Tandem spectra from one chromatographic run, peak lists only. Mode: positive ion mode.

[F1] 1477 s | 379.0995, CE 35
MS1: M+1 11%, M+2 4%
136.8458|8, 180.8923|40, 200.9816|4, 217.1834|8, 246.9987|5, 249.2993|4, 251.1188|7, 282.7370|10, 291.2054|6, 305.2500|6, 315.1859|6, 319.0625|8, 333.1656|8, 335.1482|9, 336.2996|5, 356.9849|4, 361.0930|100, 369.2714|11

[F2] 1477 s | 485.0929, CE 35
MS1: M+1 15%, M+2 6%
337.0497|4, 355.1127|100, 467.2632|8

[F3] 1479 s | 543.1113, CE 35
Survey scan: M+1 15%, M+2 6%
233.0370|5, 309.0674|9, 319.1514|4, 337.0010|100, 338.0414|17, 413.0601|96, 414.0807|16, 525.1969|13

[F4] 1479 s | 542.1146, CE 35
233.0682|5, 308.1497|10, 309.1840|6, 336.0035|100, 337.1088|57, 411.2386|11, 412.1150|100, 413.1895|23, 523.1387|6, 524.3516|17

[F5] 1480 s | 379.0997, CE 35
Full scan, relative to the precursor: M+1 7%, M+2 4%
141.1055|8, 180.1105|7, 180.9940|24, 198.0347|7, 216.1311|8, 216.9549|7, 244.9186|7, 246.9885|6, 267.0519|5, 283.0772|6, 307.0414|6, 312.9151|7, 317.1223|9, 333.1443|28, 335.1135|25, 343.1069|11, 355.7393|8, 360.3977|15, 361.2438|100, 369.3246|10, 370.1147|7, 371.3966|7

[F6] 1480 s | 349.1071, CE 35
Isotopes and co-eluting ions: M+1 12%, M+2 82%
122.9946|10, 180.9816|16, 187.0801|6, 209.0006|8, 227.0267|31, 239.1025|6, 257.1290|7, 331.0255|100

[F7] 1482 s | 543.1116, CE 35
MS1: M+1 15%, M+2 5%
309.0743|9, 337.0295|100, 338.0617|17, 413.1066|91, 414.1830|13, 525.1826|12

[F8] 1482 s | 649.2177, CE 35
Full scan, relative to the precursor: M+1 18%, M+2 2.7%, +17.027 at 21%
349.1331|57, 361.0999|28, 453.2051|54, 458.9788|76, 487.2731|25, 617.2281|63, 630.4280|100, 631.4802|96

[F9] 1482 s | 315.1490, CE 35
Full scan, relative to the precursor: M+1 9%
227.1467|100, 253.1581|5, 297.2365|10

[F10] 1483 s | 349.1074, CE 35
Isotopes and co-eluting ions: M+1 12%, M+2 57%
122.9437|8, 169.0683|4, 181.0172|17, 187.0201|6, 208.8991|8, 227.0679|62, 257.1088|6, 330.9621|100

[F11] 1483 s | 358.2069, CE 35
151.0470|100, 258.9162|5, 295.0021|20, 312.8429|22, 340.6881|16

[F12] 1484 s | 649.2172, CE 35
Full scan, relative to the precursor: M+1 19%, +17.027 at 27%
311.3405|100, 325.0925|59, 457.1462|67, 469.2851|52, 478.8220|88, 486.7975|88, 517.0966|93, 544.1746|64, 559.1423|94

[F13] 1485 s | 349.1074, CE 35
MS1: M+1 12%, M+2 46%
123.0114|5, 169.0038|13, 180.8868|9, 187.1120|11, 209.1003|7, 227.0188|100, 331.0480|63

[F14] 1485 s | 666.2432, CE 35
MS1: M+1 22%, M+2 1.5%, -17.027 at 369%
285.2818|14, 458.9037|28, 492.1329|10, 496.2465|16, 500.3016|23, 516.7819|12, 520.1727|9, 590.3903|20, 627.3512|26, 647.5445|25, 648.6685|100

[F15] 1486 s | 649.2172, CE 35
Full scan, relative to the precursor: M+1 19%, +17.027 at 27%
290.1320|37, 460.3709|47, 487.8811|100, 518.1134|42, 589.9591|76, 632.1573|91

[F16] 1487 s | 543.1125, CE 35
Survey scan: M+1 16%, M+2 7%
233.1312|6, 309.2220|9, 319.1721|4, 336.0229|12, 337.0540|100, 412.0958|15, 413.0792|75, 525.3010|11

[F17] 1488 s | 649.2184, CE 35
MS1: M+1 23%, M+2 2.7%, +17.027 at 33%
309.1917|27, 343.3004|43, 364.7724|18, 371.0157|20, 425.2905|100, 459.3268|20, 501.1102|22, 503.2847|29, 516.7822|45, 519.2663|29, 539.4420|20, 620.8580|29, 630.8018|86, 631.4370|25

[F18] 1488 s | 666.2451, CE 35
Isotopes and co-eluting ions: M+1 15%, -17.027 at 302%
231.1992|11, 247.0805|10, 404.9584|9, 457.1777|24, 458.6880|19, 475.2808|9, 532.2896|12, 541.2982|10, 575.6401|13, 583.8973|8, 605.4497|9, 621.5671|12, 627.4073|13, 648.4417|100, 649.1853|87

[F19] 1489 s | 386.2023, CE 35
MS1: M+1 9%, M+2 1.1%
137.9364|24, 145.1470|18, 178.0177|13, 207.1866|15, 240.0774|23, 277.0876|26, 282.7777|34, 286.9530|24, 311.3427|21, 314.7465|13, 329.3886|21, 340.1900|100, 340.8023|47, 342.1593|18, 344.8987|18, 366.2489|18, 367.2824|18, 368.0457|56, 369.2208|48, 376.8360|52

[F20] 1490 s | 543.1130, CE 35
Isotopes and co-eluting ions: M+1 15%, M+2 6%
233.1675|5, 309.0753|10, 319.1776|5, 336.1848|15, 337.0610|100, 412.0977|16, 413.0878|78, 525.2525|12

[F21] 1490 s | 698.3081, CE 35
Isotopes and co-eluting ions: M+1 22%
443.5342|59, 491.8505|64, 544.9778|54, 568.3412|99, 607.5289|54, 627.4980|74, 645.9979|100

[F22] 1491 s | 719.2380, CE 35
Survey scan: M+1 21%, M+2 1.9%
378.9888|65, 395.0761|65, 396.2543|57, 527.1127|61, 548.2747|100, 557.0995|61, 599.0822|38, 614.4040|46, 674.7331|49

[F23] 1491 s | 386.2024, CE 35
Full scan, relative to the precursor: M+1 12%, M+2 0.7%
121.0640|17, 161.0850|16, 178.7959|15, 204.1441|15, 215.1269|100, 223.0988|17, 224.0722|21, 253.1407|48, 254.1350|43, 258.8963|19, 276.9144|32, 295.1534|50, 305.1596|32, 308.1942|15, 340.6517|44, 342.1300|70, 349.1705|15, 361.0001|30, 364.9486|39, 366.9402|24, 368.3961|25, 369.0221|21

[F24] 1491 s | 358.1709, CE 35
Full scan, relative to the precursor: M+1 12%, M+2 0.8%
116.9529|5, 180.8817|5, 186.9090|6, 197.0823|80, 227.2125|15, 243.2764|9, 271.1739|4, 295.1047|22, 295.9866|100, 298.1044|4, 301.0237|7, 313.1402|21, 313.9730|9, 323.2063|14, 331.7464|11, 341.2997|97, 342.0282|18, 344.2858|14, 350.1774|7, 352.9102|10

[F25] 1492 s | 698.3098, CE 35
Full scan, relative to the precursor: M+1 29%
476.3263|60, 484.3251|100, 495.4385|51, 567.0375|42, 643.1309|55, 680.0207|51

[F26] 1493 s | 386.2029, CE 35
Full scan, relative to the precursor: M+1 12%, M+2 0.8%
138.1539|8, 178.1023|25, 205.0954|10, 215.0391|26, 221.0667|15, 223.2526|14, 229.2219|9, 235.1232|15, 247.1286|17, 253.2349|22, 253.9852|39, 258.9428|100, 264.9264|23, 269.8966|26, 295.0403|65, 314.6668|8, 324.6885|13, 341.3242|22, 349.0192|11, 367.3072|43, 368.0362|25, 376.9488|13

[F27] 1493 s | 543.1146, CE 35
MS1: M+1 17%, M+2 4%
233.1207|6, 309.1656|11, 319.1050|5, 336.2051|16, 337.0583|100, 412.3041|21, 413.1038|75, 525.2331|11

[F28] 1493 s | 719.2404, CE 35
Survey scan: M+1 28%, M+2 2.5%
232.9918|27, 378.1667|85, 408.7247|45, 509.4378|42, 547.1664|42, 548.1093|100, 556.2068|100, 587.4178|36, 614.6218|72

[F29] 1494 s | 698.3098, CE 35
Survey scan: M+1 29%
495.5667|50, 509.2018|59, 653.4316|50, 681.4835|100

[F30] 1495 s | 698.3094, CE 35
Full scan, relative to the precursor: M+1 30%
221.0997|37, 429.0583|20, 528.5195|100, 665.6821|42

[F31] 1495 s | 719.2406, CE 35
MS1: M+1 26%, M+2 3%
445.0010|17, 454.4604|21, 548.4254|100, 557.2226|28, 660.2058|25, 700.1426|14

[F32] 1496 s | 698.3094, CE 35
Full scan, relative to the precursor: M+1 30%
474.5341|34, 564.1711|100, 593.1784|41, 681.4167|34

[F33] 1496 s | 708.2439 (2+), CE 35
367.3982|7, 537.4208|100, 538.1722|62

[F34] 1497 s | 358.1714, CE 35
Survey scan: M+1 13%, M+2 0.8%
114.9587|6, 208.8890|14, 257.9439|7, 258.8484|33, 295.0233|100, 339.9732|15, 340.7962|70

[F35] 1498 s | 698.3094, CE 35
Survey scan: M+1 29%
393.3527|85, 528.1700|100, 567.4589|70

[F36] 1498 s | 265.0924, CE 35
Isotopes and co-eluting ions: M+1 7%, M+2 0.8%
144.8936|9, 149.0326|4, 211.1668|4, 219.0707|5, 229.0972|100, 247.0144|89

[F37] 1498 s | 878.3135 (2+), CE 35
394.2251|100

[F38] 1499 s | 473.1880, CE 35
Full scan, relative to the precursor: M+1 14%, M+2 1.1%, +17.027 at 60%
264.0484|62, 265.1660|33, 294.7607|23, 311.1999|30, 372.3386|39, 455.2385|100

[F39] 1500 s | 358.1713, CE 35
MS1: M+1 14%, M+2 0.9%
208.9045|10, 258.1919|4, 258.8539|28, 294.8533|100, 339.9104|5, 340.8262|57

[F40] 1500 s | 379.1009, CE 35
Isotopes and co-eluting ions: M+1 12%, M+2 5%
203.1489|4, 215.8880|4, 217.0063|11, 231.2165|5, 247.0465|100, 285.3501|5, 293.1761|5, 319.1809|6, 319.8246|5, 321.2455|8, 330.9211|19, 333.2050|48, 343.2086|6, 354.3479|12, 360.2781|4, 361.3164|16, 370.1009|5

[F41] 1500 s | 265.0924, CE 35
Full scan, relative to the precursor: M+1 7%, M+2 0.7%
145.0002|8, 211.2585|6, 218.9504|6, 228.9445|100, 247.0024|52, 258.8752|5

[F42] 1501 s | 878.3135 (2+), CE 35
538.3036|29, 823.2017|44, 860.3447|100, 1130.7332|44

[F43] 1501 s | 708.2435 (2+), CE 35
367.2887|8, 471.9852|4, 537.3907|100, 538.2121|78

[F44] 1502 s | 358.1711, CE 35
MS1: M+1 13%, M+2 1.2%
114.9694|7, 151.0037|4, 208.9346|13, 226.1148|4, 258.7990|40, 295.0586|100, 340.0645|18, 340.7444|71

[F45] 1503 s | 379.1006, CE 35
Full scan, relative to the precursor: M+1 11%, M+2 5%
171.0837|6, 180.9855|11, 207.2451|4, 216.2428|5, 230.9859|5, 247.0359|100, 265.0809|13, 297.1994|5, 303.7973|5, 315.2510|7, 333.1348|13, 354.1687|6, 360.3172|7, 361.1781|42, 369.1769|35, 369.8311|14

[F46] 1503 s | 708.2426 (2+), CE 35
366.9553|7, 472.0296|4, 499.1765|5, 537.4402|100, 538.1459|42

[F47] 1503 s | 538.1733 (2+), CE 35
258.1920|7, 301.9868|16, 368.1095|100, 379.1470|6, 395.1827|84, 401.9940|5, 434.1927|23, 472.0240|35, 493.1264|6, 511.9740|6, 527.0031|7, 602.9902|13, 688.9605|5, 734.9426|77

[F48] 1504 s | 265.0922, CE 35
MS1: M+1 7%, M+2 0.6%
144.8991|6, 148.9360|5, 209.0534|5, 218.9563|5, 221.1621|5, 228.9996|100, 247.0255|64, 249.1254|5

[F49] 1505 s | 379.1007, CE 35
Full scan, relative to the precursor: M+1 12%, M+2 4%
138.9962|6, 143.0851|5, 179.0064|12, 181.0733|10, 202.0824|6, 204.8630|6, 217.0696|16, 230.1930|10, 244.9512|15, 247.0012|100, 265.1037|15, 301.1382|9, 303.1545|19, 312.2562|13, 325.2705|12, 333.1481|21, 333.8036|11, 344.8593|7, 346.2534|25, 361.0340|81, 363.8374|10, 369.3417|36

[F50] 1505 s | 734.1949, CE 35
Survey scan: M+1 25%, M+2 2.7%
364.1268|52, 394.0346|100, 496.0875|6, 526.0442|69, 602.0193|16

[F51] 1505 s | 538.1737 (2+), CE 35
240.4302|4, 295.1400|14, 302.1968|13, 330.1213|4, 365.0786|14, 368.0972|100, 394.1198|10, 395.1660|87, 411.1756|8, 433.9988|26, 434.8367|5, 472.0075|64, 527.1841|34, 545.0939|5, 587.2673|4, 602.9402|6, 615.6420|6, 735.0461|79

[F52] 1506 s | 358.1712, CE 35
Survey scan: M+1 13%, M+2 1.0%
151.1664|8, 151.9553|13, 160.9657|7, 196.2370|5, 197.1666|53, 253.1637|6, 280.9504|6, 292.8101|6, 296.1220|80, 297.1596|7, 314.3848|5, 341.3628|100, 344.7832|7, 350.0578|10

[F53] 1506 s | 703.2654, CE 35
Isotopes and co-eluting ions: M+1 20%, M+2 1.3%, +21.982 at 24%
273.1495|20, 361.7943|12, 363.2374|100, 503.7646|18, 532.3411|97, 532.9550|21, 535.3473|25, 612.3787|12, 667.4377|28, 685.2724|20

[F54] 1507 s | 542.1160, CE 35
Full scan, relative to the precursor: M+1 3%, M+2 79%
232.0444|4, 233.1147|5, 308.0399|12, 309.1694|7, 319.1509|5, 335.1627|7, 336.0602|96, 337.0519|63, 411.9996|100, 413.1357|27, 524.2991|16

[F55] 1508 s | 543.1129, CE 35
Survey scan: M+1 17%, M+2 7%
233.0491|5, 309.1078|9, 337.0567|100, 338.0519|13, 413.0844|92, 414.1218|9, 525.1929|12

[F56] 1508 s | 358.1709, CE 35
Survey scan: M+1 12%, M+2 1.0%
102.0097|14, 151.0389|15, 161.0243|7, 188.9732|6, 197.0733|64, 208.9667|15, 209.9610|19, 235.2022|6, 239.2560|7, 259.9286|27, 264.1025|25, 288.7836|12, 294.2581|8, 295.0134|31, 295.9653|100, 313.1455|20, 331.3130|9, 343.9067|25, 350.2098|9, 351.9073|7

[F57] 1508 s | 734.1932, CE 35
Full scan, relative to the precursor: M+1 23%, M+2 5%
364.1295|63, 392.3760|4, 393.9707|100, 450.2454|5, 470.1995|5, 496.3177|7, 526.0973|81, 563.8126|5, 601.8242|29, 644.1339|7

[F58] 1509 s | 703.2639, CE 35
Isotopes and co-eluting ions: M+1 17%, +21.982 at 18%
361.3392|15, 363.2951|100, 457.0667|30, 466.1704|21, 495.3447|45, 532.6544|18, 570.8788|49, 605.3781|31, 612.4847|15, 667.2837|24, 684.3985|22, 685.3655|21

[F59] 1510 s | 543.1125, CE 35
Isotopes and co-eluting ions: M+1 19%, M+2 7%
233.1029|4, 309.0710|9, 337.0363|100, 338.1541|13, 413.0720|94, 414.1276|11, 525.1752|12

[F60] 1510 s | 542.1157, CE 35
232.0473|5, 233.1170|5, 308.0730|10, 309.1369|7, 319.1879|5, 336.0805|97, 337.1193|70, 411.2525|10, 412.1296|100, 413.1811|24, 524.2934|19

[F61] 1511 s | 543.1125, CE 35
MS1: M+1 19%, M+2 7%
233.0965|4, 309.9956|4, 311.0538|11, 321.1641|4, 337.0584|29, 338.0465|50, 339.1243|100, 413.0743|21, 414.1901|51, 415.0890|73, 526.1303|7, 527.2725|14

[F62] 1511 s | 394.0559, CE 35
364.0855|100, 375.3412|5

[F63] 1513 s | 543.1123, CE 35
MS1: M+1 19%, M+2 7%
233.1460|5, 309.1595|9, 337.0565|100, 338.0454|12, 413.0738|95, 414.1140|9, 525.1917|13

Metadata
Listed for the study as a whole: Petroselinum crispum, blank sample
Mass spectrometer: LTQ-FT (Thermo Fisher Scientific)
Sample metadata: treatment: cultivation shelf grown, 15N labeled; cultivar: Paramount; tissue: shoot
Study: LC-MS analysis of parsley
Accession: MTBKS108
